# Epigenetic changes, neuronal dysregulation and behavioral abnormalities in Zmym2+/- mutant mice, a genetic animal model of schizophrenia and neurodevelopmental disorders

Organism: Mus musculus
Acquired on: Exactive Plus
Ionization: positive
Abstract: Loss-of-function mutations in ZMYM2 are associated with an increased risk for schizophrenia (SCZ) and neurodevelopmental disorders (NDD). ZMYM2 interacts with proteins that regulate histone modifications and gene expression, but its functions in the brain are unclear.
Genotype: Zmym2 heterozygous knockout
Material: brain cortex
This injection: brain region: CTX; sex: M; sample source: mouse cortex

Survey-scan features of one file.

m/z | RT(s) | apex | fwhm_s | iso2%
721.557 | 555 | 1.1e6 | 4 | -
869.560 | 555 | 1.0e6 | 5 | -
752.559 | 555 | 2.6e7 | 3 | 16
794.603 | 555 | 7.8e5 | 4 | -
841.577 | 556 | 2.7e6 | 4 | 9
774.540 | 556 | 2.6e6 | 3 | -
660.555 | 556 | 1.2e6 | 4 | -
685.435 | 556 | 1.1e6 | 2 | -
782.650 | 556 | 9.1e5 | 4 | -
663.453 | 556 | 2.2e7 | 4 | 12
680.480 | 556 | 1.0e7 | 4 | 12
694.495 | 556 | 3.5e6 | 3 | 11
721.506 | 556 | 1.1e6 | 4 | 16
804.630 | 556 | 8.2e5 | 3 | -
796.621 | 557 | 1.2e6 | 4 | -
781.618 | 557 | 1.2e6 | 3 | -
794.568 | 557 | 5.4e6 | 3 | -
837.619 | 557 | 3.6e6 | 3 | -
551.502 | 557 | 8.6e5 | 4 | -
759.637 | 558 | 3.3e7 | 3 | 13
798.539 | 558 | 1.0e7 | 4 | -
313.273 | 558 | 8.6e5 | 4 | -
776.558 | 558 | 1.2e8 | 4 | 14
818.605 | 558 | 1.4e6 | 3 | -
363.253 | 558 | 7.8e5 | 6 | -
586.540 | 558 | 3.8e6 | 3 | -
840.637 | 558 | 1.2e6 | 3 | -
862.631 | 559 | 1.7e6 | 3 | 16
800.549 | 559 | 1.7e6 | 5 | -
781.579 | 559 | 1.4e6 | 4 | -
820.620 | 560 | 1.6e6 | 3 | -
773.624 | 560 | 9.2e5 | 5 | -
750.540 | 560 | 1.4e6 | 3 | -
770.606 | 560 | 1.0e6 | 4 | -
728.558 | 561 | 1.6e7 | 3 | 13
788.616 | 561 | 6.5e8 | 5 | 13
746.569 | 561 | 1.6e7 | 4 | -
779.575 | 561 | 6.4e6 | 5 | -
772.621 | 561 | 2.0e6 | 5 | -
800.107 | 561 | 1.9e6 | 4 | -
826.572 | 561 | 1.1e6 | 6 | -
811.100 | 561 | 1.1e6 | 1 | -
789.543 | 562 | 1.9e6 | 5 | -
747.573 | 562 | 7.2e6 | 4 | 5
792.627 | 562 | 2.6e6 | 4 | -
799.605 | 562 | 2.1e6 | 4 | -
752.559 | 562 | 4.2e7 | 4 | 13
846.667 | 563 | 9.1e5 | 5 | -
794.605 | 563 | 7.8e5 | 4 | -
785.654 | 563 | 1.1e6 | 3 | -
808.664 | 564 | 9.7e5 | 4 | -
774.541 | 564 | 3.7e6 | 5 | -
841.639 | 564 | 8.2e5 | 4 | -
830.647 | 564 | 8.8e5 | 5 | -
796.584 | 565 | 2.6e7 | 4 | 14
838.631 | 565 | 2.6e7 | 3 | 15
818.566 | 565 | 3.0e6 | 3 | 15
594.582 | 565 | 4.4e6 | 3 | 10
576.571 | 565 | 1.4e6 | 4 | -
895.575 | 565 | 1.3e6 | 4 | -
860.614 | 565 | 1.3e6 | 4 | -
616.564 | 565 | 1.4e6 | 3 | -
612.556 | 566 | 5.6e6 | 3 | -
896.579 | 566 | 7.6e5 | 4 | -
807.595 | 566 | 7.3e5 | 4 | -
617.511 | 566 | 2.5e6 | 3 | 9
836.613 | 567 | 2.4e6 | 4 | -
776.615 | 567 | 1.9e6 | 4 | 9
626.572 | 567 | 1.0e6 | 3 | -
814.632 | 567 | 2.7e7 | 4 | 15
805.678 | 567 | 2.4e6 | 3 | 14
772.585 | 567 | 2.0e6 | 4 | 17
800.661 | 568 | 2.4e7 | 4 | -
802.668 | 568 | 3.5e6 | 4 | -
783.654 | 568 | 3.1e6 | 4 | -
864.649 | 568 | 9.2e5 | 5 | -
822.642 | 569 | 3.3e7 | 4 | 15
801.664 | 569 | 1.3e7 | 4 | -
782.650 | 569 | 5.7e6 | 4 | -
784.658 | 569 | 9.4e5 | 5 | -
620.597 | 569 | 7.7e5 | 4 | -
811.668 | 570 | 3.1e6 | 3 | -
831.698 | 570 | 1.4e6 | 5 | 14
686.572 | 570 | 1.3e6 | 3 | 14
691.527 | 570 | 7.6e5 | 3 | 16
755.578 | 570 | 1.7e6 | 4 | -
746.606 | 571 | 3.7e6 | 4 | -
748.622 | 572 | 2.0e7 | 3 | 13
848.658 | 572 | 1.7e7 | 4 | 16
826.677 | 572 | 9.3e6 | 3 | 16
704.559 | 572 | 3.7e6 | 3 | 19
808.666 | 572 | 2.3e6 | 3 | -
770.603 | 572 | 1.7e6 | 3 | -
802.632 | 572 | 1.6e6 | 6 | -
864.633 | 572 | 9.4e5 | 3 | 19
778.574 | 573 | 2.9e6 | 3 | -
890.638 | 573 | 2.2e6 | 4 | 20
810.680 | 573 | 1.4e6 | 4 | -
628.551 | 573 | 1.0e6 | 8 | 12
562.520 | 573 | 8.8e5 | 56 | -
822.601 | 574 | 1.3e6 | 3 | 21
638.572 | 574 | 1.4e6 | 5 | -
643.527 | 574 | 9.4e5 | 4 | -
803.636 | 574 | 8.3e5 | 6 | -
662.572 | 574 | 2.0e7 | 3 | 11
667.527 | 574 | 1.6e7 | 3 | 11
676.587 | 574 | 5.7e6 | 3 | 12
683.501 | 574 | 2.1e6 | 3 | 14
804.590 | 574 | 1.6e6 | 3 | 14
840.647 | 575 | 1.3e6 | 10 | 15
864.649 | 575 | 1.4e6 | 5 | -
684.203 | 576 | 4.9e6 | 3 | 46
767.601 | 576 | 1.5e6 | 3 | 14
784.666 | 576 | 5.8e6 | 4 | 17
806.648 | 577 | 1.2e7 | 3 | -
824.658 | 577 | 7.3e6 | 3 | -
802.676 | 577 | 4.4e6 | 3 | 14
593.598 | 577 | 4.1e6 | 5 | -
646.613 | 577 | 1.2e6 | 4 | -
774.538 | 578 | 7.6e5 | 4 | -
730.575 | 578 | 2.3e7 | 3 | 12
752.557 | 578 | 3.3e6 | 3 | -
772.621 | 578 | 2.7e6 | 3 | -
812.614 | 578 | 1.3e6 | 4 | -
818.591 | 578 | 7.7e5 | 3 | -
790.632 | 579 | 1.7e7 | 3 | 12
792.672 | 579 | 2.6e6 | 3 | 14
832.663 | 579 | 2.7e7 | 5 | 16
810.682 | 579 | 2.4e7 | 4 | 15
774.637 | 579 | 4.4e6 | 5 | 15
802.572 | 579 | 3.2e6 | 4 | -
780.590 | 580 | 2.3e7 | 4 | -
679.431 | 580 | 1.3e6 | 4 | -
848.635 | 580 | 1.3e6 | 4 | 21
841.723 | 580 | 8.5e5 | 4 | -
814.676 | 581 | 5.3e6 | 3 | 16
783.607 | 581 | 1.7e6 | 4 | -
796.666 | 581 | 1.2e6 | 4 | -
836.658 | 581 | 8.2e6 | 4 | 15
579.534 | 581 | 8.7e5 | 5 | -
866.663 | 583 | 4.2e6 | 3 | 16
804.589 | 583 | 2.0e6 | 4 | -
824.616 | 583 | 1.6e6 | 3 | 17
778.572 | 583 | 9.7e5 | 4 | -
756.590 | 583 | 5.6e6 | 4 | 15
809.611 | 583 | 1.1e6 | 3 | -
816.648 | 584 | 1.9e7 | 6 | 15
838.629 | 584 | 2.0e6 | 6 | -
628.587 | 584 | 1.2e6 | 4 | -
614.572 | 584 | 3.0e6 | 4 | 11
786.682 | 584 | 1.2e6 | 3 | -
787.668 | 584 | 7.3e6 | 3 | 15
619.527 | 584 | 2.9e6 | 4 | 8
774.601 | 584 | 1.9e6 | 4 | -
808.664 | 585 | 3.2e6 | 3 | -
813.685 | 587 | 1.5e7 | 3 | 15
835.665 | 587 | 2.6e6 | 3 | -
806.606 | 589 | 1.7e6 | 3 | 16
820.664 | 589 | 4.0e6 | 3 | 15
838.674 | 589 | 1.0e6 | 3 | 17
798.682 | 589 | 1.4e6 | 3 | 16
644.595 | 591 | 1.0e6 | 3 | 11
842.663 | 591 | 4.6e6 | 5 | 15
645.543 | 591 | 3.1e6 | 3 | 12
622.613 | 591 | 1.1e6 | 4 | 11
846.679 | 591 | 8.2e5 | 3 | 14
640.588 | 591 | 2.8e6 | 4 | 11
654.603 | 592 | 1.2e6 | 4 | 11
833.710 | 593 | 1.4e6 | 3 | 14
850.674 | 593 | 3.3e7 | 5 | 16
828.693 | 593 | 2.2e7 | 4 | 15
810.681 | 593 | 5.7e6 | 4 | 17
866.649 | 593 | 1.7e6 | 6 | 20
859.734 | 593 | 1.0e6 | 3 | 17
648.629 | 594 | 6.8e6 | 3 | 10
630.618 | 594 | 1.5e6 | 3 | 11
670.611 | 595 | 3.2e6 | 4 | 10
732.590 | 596 | 1.1e6 | 3 | 21
656.583 | 596 | 8.7e5 | 10 | 13
776.653 | 597 | 1.2e6 | 4 | 13
801.684 | 597 | 1.1e6 | 4 | 15
808.622 | 598 | 1.7e6 | 3 | -
892.651 | 599 | 1.1e6 | 3 | 20
795.632 | 600 | 8.8e5 | 3 | 15
758.606 | 600 | 6.9e6 | 5 | 18
780.588 | 600 | 1.2e6 | 5 | -
802.667 | 601 | 7.5e5 | 4 | 17
794.686 | 601 | 1.6e6 | 4 | 16
834.679 | 601 | 2.6e7 | 4 | 15
812.698 | 601 | 1.4e7 | 3 | 15
830.708 | 602 | 1.9e6 | 4 | 15
853.693 | 602 | 1.3e6 | 4 | -
850.653 | 602 | 1.0e6 | 3 | 21
818.664 | 603 | 1.7e6 | 4 | -
647.459 | 604 | 7.9e6 | 4 | 11
864.691 | 606 | 1.7e6 | 3 | 14
784.622 | 606 | 1.6e6 | 4 | 19
647.559 | 607 | 1.3e6 | 6 | -
836.695 | 609 | 3.6e6 | 4 | 13
814.714 | 609 | 1.2e6 | 4 | -
815.700 | 609 | 4.0e6 | 4 | 16
629.549 | 610 | 9.1e5 | 4 | -
844.680 | 611 | 9.3e6 | 4 | 16
758.222 | 611 | 3.1e6 | 3 | 55
866.662 | 611 | 9.3e5 | 4 | 20
846.623 | 611 | 8.5e5 | 5 | 15
848.696 | 613 | 8.4e5 | 4 | -
870.695 | 614 | 3.4e6 | 4 | 17
672.627 | 615 | 1.3e6 | 3 | 13
650.645 | 616 | 1.0e6 | 4 | 11
878.706 | 617 | 9.1e5 | 6 | 19
760.622 | 618 | 1.1e6 | 3 | 18
684.614 | 619 | 8.2e5 | 7 | 12
894.695 | 620 | 7.6e5 | 3 | 26
786.638 | 622 | 1.1e6 | 5 | 21
858.696 | 622 | 1.1e6 | 4 | 17
846.696 | 627 | 8.4e5 | 4 | 18
872.711 | 634 | 8.5e6 | 4 | 17
894.692 | 634 | 8.1e5 | 4 | -
819.626 | 635 | 5.8e6 | 4 | 19
814.671 | 635 | 5.8e6 | 3 | 19
828.687 | 635 | 1.7e6 | 3 | 18
835.600 | 635 | 1.6e6 | 4 | 25
550.556 | 641 | 1.2e6 | 4 | 9
832.241 | 644 | 1.9e6 | 4 | 68
729.637 | 663 | 7.4e5 | 3 | 12
578.587 | 666 | 7.9e5 | 5 | -
812.656 | 667 | 8.8e6 | 3 | 19
817.611 | 667 | 4.6e6 | 3 | 19
826.671 | 667 | 3.4e6 | 3 | 19
795.629 | 667 | 1.6e6 | 3 | 20
833.584 | 667 | 9.5e5 | 4 | 24
887.689 | 673 | 2.1e6 | 3 | 23
882.734 | 673 | 2.0e6 | 3 | 24
903.663 | 673 | 8.0e5 | 3 | 25
906.260 | 676 | 1.4e6 | 3 | 75
338.342 | 677 | 7.7e5 | 297 | -
441.298 | 679 | 9.7e5 | 245 | -
768.708 | 683 | 8.2e5 | 5 | 17
450.358 | 689 | 9.3e5 | 264 | -
794.723 | 691 | 1.0e6 | 6 | -
782.723 | 692 | 8.6e5 | 5 | -
420.319 | 696 | 8.3e5 | 296 | -
419.316 | 696 | 3.0e6 | 298 | -
820.739 | 698 | 1.0e6 | 6 | -
808.739 | 700 | 1.0e6 | 6 | -
796.739 | 702 | 1.7e6 | 5 | 16
801.694 | 702 | 9.3e5 | 4 | 16
894.734 | 704 | 1.1e6 | 3 | -
880.718 | 704 | 3.1e6 | 3 | 21
885.673 | 704 | 1.4e6 | 3 | 23
980.278 | 704 | 1.2e6 | 3 | 84
896.772 | 704 | 1.8e6 | 3 | 25
901.725 | 705 | 1.1e6 | 3 | -
695.574 | 706 | 7.7e5 | 3 | 14
823.758 | 708 | 9.7e5 | 5 | -
827.710 | 708 | 9.2e5 | 6 | -
369.352 | 708 | 8.8e5 | 7 | -
822.755 | 710 | 1.7e6 | 6 | -
927.741 | 710 | 9.1e5 | 4 | 23
922.786 | 710 | 1.6e6 | 4 | 23
810.754 | 711 | 1.3e6 | 5 | 17
848.770 | 712 | 1.0e6 | 9 | -
874.786 | 718 | 1.0e6 | 4 | 22
836.770 | 719 | 8.1e5 | 6 | -
838.785 | 721 | 9.7e5 | 4 | 16
824.770 | 721 | 3.5e6 | 4 | 17
829.725 | 721 | 1.9e6 | 4 | -
924.802 | 724 | 1.3e6 | 3 | 23
929.757 | 724 | 8.1e5 | 3 | 24
850.786 | 727 | 3.4e6 | 4 | 17
855.741 | 727 | 1.9e6 | 4 | 17
864.801 | 727 | 8.1e5 | 4 | 20
900.802 | 730 | 8.6e5 | 4 | 19
876.802 | 732 | 1.9e6 | 4 | 21
881.757 | 732 | 1.2e6 | 4 | 22
1055.298 | 734 | 8.3e5 | 4 | 65
1054.297 | 735 | 7.6e5 | 4 | -
902.817 | 739 | 1.0e6 | 4 | 22
852.801 | 741 | 2.7e6 | 4 | -
857.757 | 742 | 1.5e6 | 4 | 19
878.817 | 748 | 1.4e6 | 4 | 19
883.773 | 748 | 9.0e5 | 5 | 19
880.833 | 764 | 8.7e5 | 4 | 21
288.290 | 795 | 5.8e6 | 293 | -
316.321 | 795 | 2.2e6 | 277 | -
289.293 | 804 | 1.1e6 | 285 | -
237.075 | 809 | 1.2e6 | 248 | -
236.072 | 814 | 1.1e7 | 249 | -
228.933 | 864 | 1.2e6 | 6 | 2
